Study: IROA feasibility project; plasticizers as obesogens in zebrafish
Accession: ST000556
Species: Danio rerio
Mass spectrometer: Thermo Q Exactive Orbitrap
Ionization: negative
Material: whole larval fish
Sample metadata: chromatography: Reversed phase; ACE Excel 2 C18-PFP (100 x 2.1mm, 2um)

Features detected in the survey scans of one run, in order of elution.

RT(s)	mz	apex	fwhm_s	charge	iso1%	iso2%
3	178.816	1.6e5	1	-	-	-
3	165.906	1.4e5	1	-	-	-
3	82.954	1.2e5	1	-	-	-
3	125.900	1.1e5	1	-	-	-
3	90.009	6.2e4	1	-	-	-
3	84.951	4.2e4	1	-	-	-
3	118.993	3.5e4	2	-	-	-
3	162.983	3.3e4	3	-	-	-
4	136.863	1.4e5	1	-	-	-
4	165.041	1.4e5	1	-	-	-
4	116.928	1.3e5	1	-	-	-
4	555.130	1.0e5	1	-	-	-
4	135.971	7.3e4	1	-	-	-
4	158.847	6.0e4	1	-	-	-
4	140.986	5.3e4	3	-	-	-
4	130.875	5.2e4	1	-	-	-
4	230.882	3.2e4	1	-	-	-
4	161.842	1.9e4	1	-	-	-
4	404.845	1.1e5	1	-	-	-
4	248.960	1.0e5	1	-	-	-
4	394.890	9.8e4	1	-	-	-
4	472.835	9.2e4	1	-	-	-
4	164.957	8.7e4	4	-	-	-
4	248.888	8.1e4	1	-	-	-
4	168.876	5.2e4	1	-	-	-
4	167.871	4.2e4	1	-	-	-
4	316.873	4.2e4	1	-	-	-
4	94.916	2.9e4	1	-	-	-
4	124.886	2.8e4	1	-	-	-
4	250.884	2.6e4	1	-	-	-
4	257.919	2.1e4	1	-	-	-
4	300.903	2.0e4	1	-	-	-
4	318.798	1.5e5	1	-	-	-
4	482.790	1.4e5	1	-	-	-
4	476.776	1.4e5	1	-	-	-
4	148.919	1.3e5	1	-	-	-
4	121.029	1.3e5	1	-	-	-
4	376.850	1.3e5	1	-	-	-
4	137.024	1.3e5	1	-	-	-
4	147.939	1.3e5	1	-	-	-
